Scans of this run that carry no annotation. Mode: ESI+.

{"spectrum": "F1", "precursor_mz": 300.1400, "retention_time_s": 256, "peaks": [[123.0683,3.2],[168.0156,3.5],[171.1707,2.0],[175.1403,2.1],[201.0773,2.9],[212.1046,2.6],[225.2214,4.5],[240.1500,7.0],[241.0682,8.0],[243.7815,2.0],[254.1043,9.2],[256.1062,2.2],[257.1669,2.3],[258.2016,3.6],[259.0550,4.4],[264.3001,2.4],[282.1985,23.4],[283.2550,100.0]]}

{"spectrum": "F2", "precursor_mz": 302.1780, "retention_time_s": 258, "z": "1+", "peaks": [[158.0621,100.0],[285.1443,4.9]]}

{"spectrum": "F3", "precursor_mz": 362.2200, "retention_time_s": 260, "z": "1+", "peaks": [[95.9501,13.6],[97.0649,35.6],[99.0442,71.3],[101.0599,23.4],[101.8816,11.7],[111.0807,17.6],[113.0598,35.0],[115.0761,23.3],[123.0803,22.5],[134.8519,11.3],[141.0908,13.2],[155.0690,17.3],[169.0870,13.7],[179.1929,11.1],[179.8360,12.3],[204.9399,100.0],[230.1076,13.4],[245.2703,14.3],[275.7178,12.9],[287.2607,13.6],[295.1640,14.4],[350.2709,13.7]]}

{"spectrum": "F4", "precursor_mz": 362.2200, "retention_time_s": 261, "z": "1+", "peaks": [[97.1020,6.1],[99.0046,15.3],[101.1406,7.6],[111.0829,7.6],[113.1411,14.0],[123.1517,10.8],[157.0762,8.5],[181.1169,5.2],[191.1436,11.0],[232.1831,4.2],[271.0479,4.4],[274.1600,7.5],[285.3116,6.0],[299.2649,6.0],[302.0536,15.4],[303.1135,6.1],[304.1336,5.9],[305.1151,4.2],[319.1220,4.7],[327.1621,26.1],[344.1024,31.0],[345.2488,100.0]]}

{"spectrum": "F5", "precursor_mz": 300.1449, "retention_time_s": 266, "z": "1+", "peaks": [[98.1028,2.5],[123.0888,4.4],[167.0892,2.5],[168.1439,3.3],[179.2243,2.1],[199.0732,3.5],[211.2201,4.0],[212.2000,4.5],[213.0234,4.3],[216.0944,2.2],[223.2113,11.8],[226.1773,5.5],[237.1921,7.0],[242.0892,4.5],[254.1514,8.1],[255.1874,8.0],[257.2115,3.0],[259.0527,3.8],[264.0984,9.7],[265.2545,7.2],[282.1319,43.5],[283.2078,100.0]]}

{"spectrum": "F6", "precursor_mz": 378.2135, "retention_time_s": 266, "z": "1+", "peaks": [[90.9569,41.0],[97.0651,82.3],[99.0440,100.0],[101.0604,41.2],[113.0607,43.4],[115.0752,50.9],[115.9378,33.7],[123.0814,55.5],[131.0708,70.2],[141.0906,59.1],[296.9596,61.0],[331.3024,35.2],[350.1824,39.6]]}

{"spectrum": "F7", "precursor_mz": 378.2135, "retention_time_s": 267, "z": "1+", "peaks": [[97.1267,32.5],[99.0814,35.1],[101.0786,15.2],[111.1467,14.3],[113.1459,27.2],[121.1410,10.0],[139.1733,12.1],[141.1776,17.2],[157.0390,13.9],[169.1535,9.8],[248.2248,17.9],[304.2677,15.6],[318.0541,23.0],[319.0450,18.4],[320.1346,29.6],[334.2624,12.5],[336.1877,13.9],[337.0581,16.4],[342.1780,11.2],[343.2590,31.0],[360.2753,100.0],[361.2112,85.5]]}

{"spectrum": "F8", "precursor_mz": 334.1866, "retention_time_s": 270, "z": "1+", "peaks": [[99.1347,27.6],[101.0360,62.4],[115.1263,49.0],[123.1639,27.8],[131.1584,16.3],[149.0712,31.5],[155.0901,12.0],[157.1228,19.3],[165.0487,11.8],[167.1838,22.7],[169.1186,32.0],[171.1805,52.1],[204.2240,13.0],[257.2314,15.8],[271.2523,12.3],[274.1281,12.0],[275.0568,10.4],[276.1894,10.1],[298.2977,15.3],[299.2539,15.6],[316.1666,52.3],[317.1461,100.0]]}

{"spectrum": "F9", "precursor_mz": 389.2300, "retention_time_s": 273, "peaks": [[163.1703,8.8],[183.1928,5.8],[219.0829,5.8],[230.8450,6.0],[269.1188,7.5],[277.2477,7.2],[291.1578,5.6],[301.1885,9.3],[313.1034,10.6],[325.8795,5.9],[329.0948,35.5],[330.9840,7.3],[343.2591,20.4],[345.1006,20.3],[347.3513,8.5],[353.4088,23.9],[354.2072,5.7],[361.2913,8.9],[371.1648,98.5],[372.1891,100.0],[380.2145,7.0],[389.2296,47.1]]}

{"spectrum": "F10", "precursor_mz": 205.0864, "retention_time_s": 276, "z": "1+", "peaks": [[65.0755,2.3],[107.1397,4.5],[121.1154,11.8],[123.0870,8.1],[133.1179,6.1],[134.1659,2.0],[135.1112,4.9],[145.1540,13.6],[147.1709,15.4],[149.0428,100.0],[159.1898,12.5],[159.8541,3.7],[161.1156,10.3],[163.0616,30.1],[175.1700,2.3],[177.1524,26.2],[178.0971,7.1],[187.1772,52.0]]}

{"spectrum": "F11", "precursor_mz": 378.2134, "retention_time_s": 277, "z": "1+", "peaks": [[97.0646,81.8],[97.9779,53.9],[99.0437,100.0],[115.0755,76.3],[123.0804,90.4],[131.9424,46.7],[155.1058,51.5],[239.0899,54.0],[262.0487,77.3],[268.9485,46.5],[335.1717,50.7],[360.2162,66.9],[365.7484,41.7]]}

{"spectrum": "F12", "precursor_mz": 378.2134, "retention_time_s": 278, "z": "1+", "peaks": [[97.1172,35.8],[99.0146,26.0],[101.1057,12.9],[109.1112,14.4],[113.0152,27.1],[115.1037,35.8],[122.9380,31.4],[141.1677,16.4],[155.1594,13.8],[157.1151,17.5],[248.2671,26.1],[250.2438,13.6],[273.1902,10.3],[315.1530,13.3],[317.0692,16.2],[318.2437,28.2],[319.0465,12.7],[337.0458,29.3],[343.1715,26.4],[350.2174,13.0],[360.1757,100.0],[361.1801,79.2]]}

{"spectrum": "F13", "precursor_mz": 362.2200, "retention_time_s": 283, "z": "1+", "peaks": [[99.0667,16.4],[101.0413,8.7],[111.1244,9.4],[113.0434,15.4],[123.0625,6.6],[157.0370,7.3],[169.1651,5.6],[181.1326,5.3],[215.0978,9.0],[275.0238,7.5],[281.0856,6.1],[299.0363,5.4],[302.0378,14.2],[303.0691,15.2],[304.1286,5.4],[305.1241,9.0],[317.2159,7.7],[319.1515,6.5],[327.1505,20.7],[344.3656,31.1],[345.1646,100.0],[362.2152,9.8]]}

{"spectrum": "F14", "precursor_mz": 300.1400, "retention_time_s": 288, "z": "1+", "peaks": [[111.1242,2.0],[169.0733,0.9],[170.1384,1.3],[197.0735,0.9],[210.1887,1.0],[212.2191,1.1],[214.9964,1.2],[225.1647,1.0],[226.2359,1.0],[240.1426,3.0],[240.8853,2.2],[244.1331,1.2],[254.1765,3.7],[255.1588,3.1],[256.1656,1.2],[258.9196,1.7],[264.0054,1.7],[265.1280,3.1],[281.9993,16.7],[283.1288,36.7],[284.2501,1.4],[300.1445,100.0]]}

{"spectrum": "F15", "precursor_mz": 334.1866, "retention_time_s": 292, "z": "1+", "peaks": [[97.0823,36.2],[99.0071,21.8],[101.0397,37.3],[109.1082,18.9],[111.0916,12.0],[113.0915,26.4],[115.0467,27.3],[123.1508,11.0],[125.0718,10.0],[131.0396,10.2],[141.0850,11.5],[149.0126,29.6],[155.1846,10.1],[157.1444,15.1],[167.0545,19.9],[169.0972,24.6],[171.0520,34.3],[257.2172,13.1],[271.1614,8.3],[299.0973,20.3],[316.1706,34.3],[317.0894,100.0]]}

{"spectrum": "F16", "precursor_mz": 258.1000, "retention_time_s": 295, "peaks": [[104.0858,3.4],[142.1263,4.4],[167.2131,3.0],[168.2027,2.2],[169.1902,2.4],[181.1387,2.4],[182.1158,2.9],[194.1556,3.1],[198.0900,3.7],[199.2306,3.0],[200.0671,5.0],[212.1365,3.5],[213.2010,9.8],[216.1928,3.9],[217.9223,3.1],[223.0526,17.6],[228.1646,2.2],[239.1130,2.5],[240.1507,28.9],[241.1540,100.0]]}

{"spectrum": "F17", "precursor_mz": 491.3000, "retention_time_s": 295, "peaks": [[124.8600,9.3],[142.9483,19.8],[164.9207,32.0],[169.0415,10.5],[172.2129,9.2],[313.2886,11.8],[344.1042,12.4],[357.1497,15.0],[371.1643,100.0],[467.9166,11.4]]}

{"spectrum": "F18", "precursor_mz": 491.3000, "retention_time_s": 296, "peaks": [[245.2451,7.7],[263.1360,9.1],[321.0461,7.3],[371.1931,17.4],[390.9763,12.1],[397.1030,7.0],[403.2327,16.0],[407.0270,14.2],[417.1713,7.6],[428.3904,9.4],[431.0124,35.6],[431.8266,7.4],[433.1864,38.7],[434.1871,7.2],[435.1342,9.3],[447.2612,22.7],[448.1913,8.4],[455.1040,11.1],[456.2238,24.9],[472.4275,8.4],[473.2677,100.0],[474.1431,37.0]]}

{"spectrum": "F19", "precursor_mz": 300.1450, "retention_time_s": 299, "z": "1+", "peaks": [[157.1093,3.4],[169.1273,3.3],[182.2323,2.9],[183.0770,3.2],[199.0055,4.4],[208.1489,3.3],[223.0883,2.3],[225.1583,7.2],[226.1282,3.1],[237.0224,3.0],[239.2762,4.3],[241.1683,6.8],[242.1900,8.9],[254.2234,7.7],[255.1803,2.9],[258.1666,2.9],[263.0427,2.1],[264.3012,6.9],[265.2711,4.6],[271.9297,3.3],[282.0717,43.9],[283.2000,100.0]]}

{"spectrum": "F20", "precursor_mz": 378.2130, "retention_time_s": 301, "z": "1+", "peaks": [[97.0319,21.9],[99.0847,34.9],[101.1286,19.8],[107.1114,12.7],[111.0508,38.0],[113.0579,22.8],[115.0812,27.1],[123.0306,23.3],[141.0682,10.2],[157.1531,14.6],[171.1060,13.3],[195.2161,10.1],[204.1070,10.5],[248.1590,30.4],[290.1656,12.2],[304.2242,13.3],[318.1137,33.6],[320.2654,16.2],[337.1415,26.4],[342.7507,23.2],[360.2310,100.0],[361.1819,92.7]]}

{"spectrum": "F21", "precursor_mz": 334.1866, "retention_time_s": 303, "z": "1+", "peaks": [[97.1229,33.5],[99.0584,16.4],[101.1174,37.6],[109.0800,18.3],[111.0473,15.8],[113.1394,31.7],[115.0646,28.0],[123.1217,23.9],[125.1044,14.2],[141.0705,17.1],[149.0439,25.0],[157.0867,14.0],[167.0460,17.1],[169.1632,32.3],[171.0924,41.1],[204.2386,14.8],[257.1397,15.0],[274.1596,13.9],[299.1026,28.0],[315.2015,11.5],[316.3083,41.2],[317.1667,100.0]]}

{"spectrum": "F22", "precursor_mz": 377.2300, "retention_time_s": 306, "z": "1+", "peaks": [[90.9094,7.6],[94.9969,8.4],[96.8883,7.8],[99.0456,7.6],[123.0809,12.9],[137.0958,12.4],[171.0641,9.0],[177.8658,7.5],[217.0552,9.4],[235.0649,33.9],[261.0439,87.5],[279.0543,100.0],[296.8516,7.7],[297.0669,9.3],[359.1804,8.0],[359.2643,10.5]]}

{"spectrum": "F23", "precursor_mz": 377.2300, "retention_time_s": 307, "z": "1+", "peaks": [[109.0853,5.2],[113.0064,5.9],[135.0896,5.7],[165.1977,5.7],[195.0383,9.1],[249.1353,5.6],[261.1957,11.9],[263.2692,6.6],[279.0297,10.4],[289.1116,11.4],[300.2974,5.7],[317.0824,51.0],[319.0819,25.4],[321.0607,10.0],[331.0560,5.3],[334.2286,6.2],[334.9998,7.2],[341.1703,16.1],[342.2861,8.0],[345.1888,6.5],[359.1518,100.0],[360.2375,16.8]]}

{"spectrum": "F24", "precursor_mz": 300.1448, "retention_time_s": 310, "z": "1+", "peaks": [[109.1187,4.0],[165.0620,3.5],[167.9796,3.0],[186.1873,2.8],[189.1278,3.8],[200.1714,6.6],[206.2003,2.7],[211.0544,4.0],[215.0038,3.4],[237.0880,2.6],[240.1261,7.2],[241.1019,7.1],[242.0723,2.8],[247.1562,3.4],[253.9926,7.9],[258.1624,7.1],[259.0419,8.9],[265.1277,6.7],[268.2729,4.2],[272.2505,2.8],[282.2365,35.6],[283.2275,100.0]]}

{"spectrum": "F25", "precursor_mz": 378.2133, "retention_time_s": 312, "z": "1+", "peaks": [[97.0645,100.0],[99.0439,82.3],[111.0812,41.6],[113.0592,46.3],[114.9335,32.8],[123.0806,47.0],[124.9583,34.3],[141.0905,50.7],[144.9398,38.0],[179.9490,30.3],[188.9985,37.7],[262.0479,47.2],[280.0576,43.8],[282.1795,38.9],[334.1018,32.2],[355.6955,34.5],[360.1704,41.8]]}

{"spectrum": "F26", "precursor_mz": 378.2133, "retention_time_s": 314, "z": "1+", "peaks": [[97.0996,41.9],[99.1172,29.3],[101.0782,28.6],[111.1028,14.8],[113.1123,17.5],[115.0714,13.6],[123.0118,29.0],[141.0938,22.7],[157.1263,31.7],[221.1033,10.3],[246.2335,9.4],[248.1459,9.6],[290.1212,10.0],[301.2549,10.8],[318.0514,41.2],[320.1064,16.9],[321.1595,9.4],[334.2363,9.1],[340.2730,9.4],[343.3518,11.4],[360.2398,100.0],[361.1094,65.8]]}

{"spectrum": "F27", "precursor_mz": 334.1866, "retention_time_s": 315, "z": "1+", "peaks": [[99.0604,23.4],[101.0722,43.6],[109.0144,20.8],[111.0441,11.4],[113.0387,41.6],[115.0756,27.0],[123.0878,19.1],[141.1347,10.6],[149.0514,20.8],[153.1131,8.3],[155.0603,9.1],[157.0914,10.4],[167.0612,25.1],[169.1424,23.6],[171.0499,33.3],[247.2782,8.4],[267.2337,10.1],[274.9865,10.1],[298.3480,9.1],[299.0413,20.4],[316.1864,31.8],[317.1391,100.0]]}

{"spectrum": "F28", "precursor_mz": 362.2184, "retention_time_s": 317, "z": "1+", "peaks": [[97.0524,12.4],[99.0960,10.7],[111.0308,3.4],[113.0833,6.2],[115.1143,4.7],[123.1396,8.1],[125.1571,5.7],[156.9843,7.7],[209.0997,3.6],[232.0832,6.1],[259.1289,3.6],[260.1342,4.3],[298.1758,4.1],[299.0845,8.4],[301.8176,10.0],[303.0193,9.9],[317.1644,3.9],[320.0576,7.2],[327.1600,17.8],[334.2303,4.2],[344.1848,23.8],[345.1620,100.0]]}

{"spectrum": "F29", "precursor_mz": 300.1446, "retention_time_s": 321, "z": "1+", "peaks": [[127.1325,3.5],[168.1274,2.4],[169.8456,3.6],[197.0758,3.8],[199.1742,4.4],[208.1844,3.8],[212.1362,3.3],[215.0180,2.3],[223.0911,2.4],[240.1941,3.5],[241.1124,9.5],[242.1012,2.4],[243.1142,3.3],[254.1718,9.6],[255.2416,4.5],[258.3095,3.1],[259.0332,7.0],[264.1254,4.8],[265.0893,6.3],[282.0927,32.6],[283.0800,100.0],[283.7888,3.6]]}

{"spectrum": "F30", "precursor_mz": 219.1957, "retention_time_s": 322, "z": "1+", "peaks": [[83.0745,4.2],[107.1356,8.3],[109.0678,2.1],[145.1550,100.0],[149.1485,5.8],[159.1884,12.8],[161.1393,4.5],[177.2251,2.4],[178.1272,5.7],[187.1795,2.3],[191.2393,7.6],[201.2496,25.4]]}

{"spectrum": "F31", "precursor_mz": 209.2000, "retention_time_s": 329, "peaks": [[95.1288,2.2],[113.1362,3.6],[121.1607,7.3],[123.1329,7.4],[125.0621,3.0],[135.1753,5.5],[139.1609,17.2],[149.0524,56.2],[151.1180,17.8],[163.1421,6.1],[167.0256,50.8],[173.0905,3.4],[177.1386,2.6],[181.2352,3.4],[191.0900,100.0],[192.1580,3.3]]}

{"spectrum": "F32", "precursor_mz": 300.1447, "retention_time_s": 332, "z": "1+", "peaks": [[167.1025,0.9],[169.1575,1.1],[173.0602,0.8],[181.8635,0.8],[185.1761,1.0],[199.1421,1.0],[214.8851,1.4],[223.1148,1.8],[236.9755,2.2],[240.1551,1.2],[241.0044,2.0],[254.3033,4.9],[258.2394,1.4],[258.9855,1.2],[264.0534,3.5],[265.1342,0.7],[268.1245,1.9],[271.0932,0.8],[282.1888,14.6],[283.1794,29.8],[288.9224,0.7],[300.1429,100.0]]}

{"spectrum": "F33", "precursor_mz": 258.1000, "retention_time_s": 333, "peaks": [[173.1916,2.0],[199.1201,2.8],[200.0344,6.5],[213.1623,4.6],[214.2249,4.5],[216.0579,8.0],[223.0105,11.7],[240.1212,25.7],[241.1269,100.0]]}

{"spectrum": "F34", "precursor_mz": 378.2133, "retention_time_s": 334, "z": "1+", "peaks": [[97.0645,65.5],[99.0441,100.0],[101.0589,51.5],[113.0596,70.4],[115.0753,49.1],[123.0801,72.2],[141.0919,89.2],[142.0998,75.2],[144.1443,46.0],[188.8180,47.9],[258.8944,49.9],[262.0493,82.4],[280.0580,85.4],[295.7112,46.9],[307.2667,44.2]]}

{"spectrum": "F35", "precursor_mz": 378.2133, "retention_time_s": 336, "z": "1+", "peaks": [[85.0979,13.3],[97.0868,27.4],[99.0751,25.7],[113.0179,25.5],[115.1257,31.0],[139.0569,11.3],[141.1161,17.7],[157.0849,17.3],[171.0833,15.0],[222.2596,14.1],[248.3033,16.7],[271.1994,12.0],[290.1345,12.5],[318.0944,36.6],[319.2741,11.0],[320.3627,11.2],[337.1314,29.2],[342.3499,12.7],[343.2238,34.9],[346.1790,25.7],[360.1641,100.0],[361.1404,73.4]]}

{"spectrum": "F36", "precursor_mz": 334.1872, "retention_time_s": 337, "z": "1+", "peaks": [[97.0712,31.2],[99.0162,26.7],[101.0445,35.6],[109.0815,21.0],[111.1116,20.3],[113.0812,25.4],[123.1070,15.7],[125.0180,11.0],[127.0673,8.8],[131.0620,10.6],[141.1174,14.2],[149.1290,16.4],[157.0340,16.5],[167.0611,18.6],[169.1424,26.3],[171.0821,42.2],[204.0553,16.7],[275.1137,16.0],[289.2133,12.1],[299.0820,28.1],[316.1320,37.4],[317.0952,100.0]]}

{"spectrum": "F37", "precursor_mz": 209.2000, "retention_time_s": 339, "peaks": [[113.0907,4.5],[121.0513,4.7],[123.1162,2.1],[135.1387,5.4],[139.1241,16.3],[148.9693,34.3],[151.1358,15.9],[153.1619,6.7],[163.0759,8.2],[166.1806,2.8],[167.1327,32.1],[181.1762,8.9],[189.9146,2.7],[191.0815,100.0]]}

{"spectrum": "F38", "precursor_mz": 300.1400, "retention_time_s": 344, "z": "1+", "peaks": [[123.1510,5.7],[194.2344,4.3],[199.1053,4.8],[211.1743,5.2],[214.9560,3.7],[223.1056,5.6],[225.1025,5.3],[237.0746,6.5],[240.1958,7.3],[241.0759,14.0],[242.1115,3.8],[254.2014,6.8],[255.2831,2.3],[256.2350,2.5],[257.1804,3.4],[259.1487,8.1],[262.2618,2.4],[264.0973,2.4],[265.1432,4.2],[272.1523,6.8],[282.1470,51.3],[283.1320,100.0]]}

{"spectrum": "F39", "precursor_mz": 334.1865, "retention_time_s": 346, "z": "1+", "peaks": [[97.0632,47.9],[99.0435,24.0],[101.1272,46.9],[109.1390,30.3],[111.1097,16.4],[113.1171,39.7],[115.0859,29.1],[125.1539,9.5],[139.1044,10.0],[141.1028,11.5],[149.1206,23.5],[157.0425,18.5],[167.1950,17.0],[169.0479,24.0],[171.0925,48.0],[204.1450,16.3],[274.0832,9.8],[274.9114,10.4],[298.1751,12.4],[299.2968,27.3],[316.3615,35.0],[317.2231,100.0]]}

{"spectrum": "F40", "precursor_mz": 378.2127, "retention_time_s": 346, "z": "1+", "peaks": [[97.0645,66.7],[99.0442,76.9],[115.0758,44.4],[142.0989,54.6],[218.9239,26.2],[261.0432,43.2],[262.0459,100.0],[280.0563,61.0],[355.1300,30.3],[360.2771,39.4]]}

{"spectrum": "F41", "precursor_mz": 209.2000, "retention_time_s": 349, "peaks": [[113.0332,2.2],[123.1505,2.3],[149.0503,53.9],[151.1880,10.5],[152.1885,4.0],[153.1708,7.2],[163.1871,9.2],[167.0762,36.0],[173.0795,2.7],[177.1488,3.3],[181.0243,4.8],[182.1734,22.1],[191.0892,100.0]]}

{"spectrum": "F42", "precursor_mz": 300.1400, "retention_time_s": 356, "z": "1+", "peaks": [[102.1219,2.4],[123.1117,2.7],[137.1088,2.5],[199.0991,14.7],[200.1644,10.7],[211.9616,2.9],[225.1940,3.3],[240.2163,6.2],[241.0392,13.0],[242.1315,6.5],[245.1193,2.7],[254.2679,10.0],[264.2638,4.6],[265.1458,8.0],[269.2466,2.6],[272.1028,5.6],[282.0914,35.1],[283.0948,100.0],[284.1003,2.5]]}

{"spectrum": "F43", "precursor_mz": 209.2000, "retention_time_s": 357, "peaks": [[113.1459,4.5],[125.1189,2.0],[137.1046,2.2],[139.1175,20.2],[149.1774,34.3],[151.1612,13.7],[153.1900,5.0],[165.1721,4.7],[167.0839,40.5],[177.1486,5.4],[181.2040,8.7],[191.2006,100.0]]}

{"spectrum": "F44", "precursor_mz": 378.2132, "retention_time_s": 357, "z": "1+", "peaks": [[95.0848,45.7],[96.1274,38.2],[97.0647,100.0],[99.0438,95.9],[101.0597,73.7],[104.1227,44.8],[111.0796,45.2],[113.0595,51.6],[117.9549,44.9],[123.0802,76.8],[159.0717,44.5],[280.0584,49.6],[296.8900,43.6],[296.9597,45.0],[299.8806,41.3],[355.3607,44.1],[360.1172,52.3],[360.2338,62.7]]}

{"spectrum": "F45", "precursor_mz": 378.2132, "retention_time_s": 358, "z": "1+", "peaks": [[97.0476,15.2],[101.1049,15.8],[109.1296,10.9],[113.1251,20.1],[115.1313,21.0],[123.0496,23.8],[141.1098,18.3],[142.0616,20.2],[248.0857,25.3],[293.0561,21.4],[315.0075,13.8],[318.1814,35.1],[319.1622,19.7],[320.1137,10.3],[322.2141,10.0],[336.1208,18.4],[337.1018,16.8],[342.1448,15.3],[343.1305,28.2],[360.2444,71.9],[361.1471,93.3],[378.2106,100.0]]}

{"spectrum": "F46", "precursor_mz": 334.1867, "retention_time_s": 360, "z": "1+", "peaks": [[97.0561,39.3],[109.0559,29.5],[113.0658,35.1],[115.1168,37.5],[123.1257,20.0],[125.1681,8.8],[131.1331,14.8],[137.1191,9.3],[139.1603,12.5],[141.0680,14.1],[149.1603,34.4],[155.0995,12.8],[157.0437,15.0],[166.9993,22.7],[169.0160,35.0],[171.2189,32.9],[187.1475,10.1],[204.1443,9.8],[271.1205,11.8],[299.2655,27.5],[316.3180,59.7],[317.2531,100.0]]}

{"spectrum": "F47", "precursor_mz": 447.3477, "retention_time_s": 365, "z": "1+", "peaks": [[85.0685,28.2],[86.1112,5.2],[99.1246,21.5],[141.1073,90.4],[142.1389,47.0],[149.1137,6.2],[169.0865,4.4],[288.1676,7.3],[289.1289,53.1],[290.1180,100.0],[307.1900,21.8],[308.2274,27.6],[318.2146,5.1],[385.1003,5.1],[389.1295,5.2],[390.1283,4.5],[403.2533,6.2],[405.3145,4.0],[413.0622,13.3],[430.2726,34.5],[431.1653,37.5],[432.1478,10.6]]}

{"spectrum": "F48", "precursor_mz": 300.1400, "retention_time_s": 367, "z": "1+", "peaks": [[101.0728,3.7],[113.1360,3.4],[156.0906,3.2],[168.0996,8.4],[187.1753,2.8],[199.0632,2.5],[199.7828,2.6],[201.1835,3.5],[213.1036,3.0],[222.8467,10.4],[224.0901,2.4],[226.2361,7.1],[240.2748,9.4],[241.0633,11.0],[242.0556,4.2],[245.1095,2.5],[254.2839,9.0],[259.0884,10.5],[264.1359,9.2],[281.2485,2.6],[282.2328,31.9],[283.2570,100.0]]}

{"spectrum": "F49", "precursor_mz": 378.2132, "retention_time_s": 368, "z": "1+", "peaks": [[97.0653,55.1],[99.0440,100.0],[101.0598,41.7],[109.1009,35.9],[113.0602,54.8],[123.0801,30.6],[129.9252,22.1],[137.0972,36.5],[141.0909,34.8],[144.1263,30.7],[150.0139,25.2],[166.1353,26.6],[236.0683,31.1],[261.0456,41.1],[262.0464,59.7],[279.0568,40.0],[280.0605,40.0],[322.8475,26.9],[348.0731,27.5],[366.9526,30.8]]}

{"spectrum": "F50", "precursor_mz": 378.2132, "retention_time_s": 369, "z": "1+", "peaks": [[97.1321,17.4],[99.0492,19.4],[111.1216,11.9],[113.1139,15.5],[115.1225,14.8],[125.0810,8.3],[142.1686,11.4],[157.0558,16.2],[195.2451,8.4],[248.3146,9.6],[262.0516,12.7],[265.1871,11.5],[318.0665,21.5],[319.1456,15.1],[320.0638,9.0],[321.0724,9.1],[334.2638,9.0],[337.2187,17.4],[342.1254,15.5],[343.2965,12.8],[360.3067,100.0],[361.2021,73.8]]}

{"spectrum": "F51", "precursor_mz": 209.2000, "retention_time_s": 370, "peaks": [[100.1181,5.6],[111.1425,3.5],[113.1052,4.8],[135.0584,6.7],[137.1714,2.4],[145.1919,2.4],[149.0426,53.8],[151.1785,7.9],[163.1729,7.4],[167.1425,38.5],[173.1429,3.4],[177.1229,6.6],[191.0809,100.0]]}

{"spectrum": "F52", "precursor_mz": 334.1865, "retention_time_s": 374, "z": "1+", "peaks": [[97.1276,30.3],[99.0917,19.5],[101.1027,41.8],[109.0726,23.9],[113.0221,23.6],[115.0333,29.1],[123.0987,24.4],[141.0620,10.6],[149.1317,26.7],[155.1996,12.7],[157.0516,18.9],[167.0671,34.7],[169.0300,33.3],[171.0667,43.3],[204.0917,13.9],[229.1558,10.3],[257.2245,13.6],[274.3445,12.2],[275.0569,19.5],[299.2048,25.2],[316.2105,41.7],[317.0963,100.0]]}

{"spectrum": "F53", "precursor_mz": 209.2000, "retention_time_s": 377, "peaks": [[111.1445,3.5],[113.1105,6.8],[123.0440,2.6],[125.1426,3.2],[133.0898,2.2],[139.1025,17.9],[149.0781,65.6],[151.0907,8.3],[152.2012,3.5],[153.1380,10.1],[163.1397,8.5],[167.1614,46.1],[173.1547,4.2],[177.1315,5.6],[181.0958,8.3],[191.1675,100.0]]}

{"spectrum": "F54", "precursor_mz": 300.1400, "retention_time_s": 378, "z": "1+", "peaks": [[125.0840,4.1],[155.1047,3.9],[168.0418,4.1],[178.2059,2.7],[183.1199,4.6],[201.1389,2.9],[202.2336,5.2],[206.8337,2.5],[212.1774,4.2],[217.0639,2.5],[222.1914,6.8],[223.1442,5.7],[237.0801,2.9],[240.2650,7.7],[241.1363,9.2],[241.9010,5.8],[254.2581,2.9],[257.0960,2.7],[258.1126,4.1],[269.0745,3.9],[282.1745,54.8],[283.1147,100.0]]}

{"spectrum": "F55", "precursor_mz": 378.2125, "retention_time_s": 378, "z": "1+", "peaks": [[95.0497,28.9],[97.0647,68.5],[99.0443,65.8],[113.0601,46.8],[123.0804,54.5],[123.9667,28.1],[141.0917,41.3],[172.8279,30.5],[243.0096,31.3],[261.0431,40.8],[262.0476,100.0],[274.7166,30.8],[274.8488,29.4],[278.1719,24.8],[280.0578,63.0],[282.0941,32.1],[283.7783,33.5],[285.2740,29.7]]}

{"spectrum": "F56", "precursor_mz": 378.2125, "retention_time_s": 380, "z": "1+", "peaks": [[95.0498,7.5],[97.0898,15.5],[99.0480,21.7],[109.1284,7.5],[113.1501,15.2],[115.1295,11.1],[122.1217,8.3],[123.0410,15.8],[141.1451,8.5],[157.1302,8.4],[248.3043,12.9],[292.7201,7.3],[317.9809,20.2],[319.3708,12.1],[320.1663,11.1],[336.9152,16.3],[342.2330,14.9],[343.2174,20.6],[355.1854,9.5],[360.2237,66.7],[361.1628,53.1],[378.2178,100.0]]}

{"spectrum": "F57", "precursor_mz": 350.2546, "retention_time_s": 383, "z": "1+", "peaks": [[115.1333,4.0],[143.1657,5.6],[144.1441,4.7],[171.0818,100.0],[189.0992,2.2],[218.1074,87.6],[332.1545,7.5],[333.1849,3.6]]}

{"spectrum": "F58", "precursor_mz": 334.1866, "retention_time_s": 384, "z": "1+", "peaks": [[97.0268,31.2],[99.0658,19.0],[101.0143,30.5],[109.0507,15.8],[113.0069,22.7],[115.0698,26.2],[123.1164,18.1],[131.1040,8.2],[141.1091,12.7],[149.1359,15.1],[155.1142,7.8],[157.0986,9.3],[167.1109,11.6],[169.0919,26.9],[171.1225,27.8],[271.1184,7.8],[274.1054,7.8],[275.0407,12.2],[292.6817,10.7],[299.1201,15.7],[316.0605,31.5],[317.1619,100.0]]}

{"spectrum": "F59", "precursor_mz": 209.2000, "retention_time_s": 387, "peaks": [[83.1028,2.4],[109.1447,3.7],[113.0681,4.7],[149.0556,66.2],[151.1528,8.8],[153.0742,10.8],[165.1896,2.2],[167.0831,37.0],[173.1420,3.3],[181.1604,5.9],[191.0654,100.0]]}

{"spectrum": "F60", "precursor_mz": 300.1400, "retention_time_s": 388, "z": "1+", "peaks": [[96.8737,2.6],[114.8655,3.1],[153.1664,2.4],[167.0417,3.3],[168.1285,6.9],[184.0915,5.6],[215.0170,6.4],[229.1397,2.7],[237.2535,4.9],[240.2085,9.7],[241.0835,4.0],[241.8799,3.2],[245.0841,2.5],[253.1869,3.9],[254.2399,8.9],[255.0345,2.8],[256.1983,5.3],[264.1499,5.1],[265.1259,13.2],[282.2737,45.5],[283.1703,100.0],[283.8900,3.4]]}

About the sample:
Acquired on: LTQ Velos ETD
This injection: method: lipidomics LC-MS/MS positive mode; run type: blank
Data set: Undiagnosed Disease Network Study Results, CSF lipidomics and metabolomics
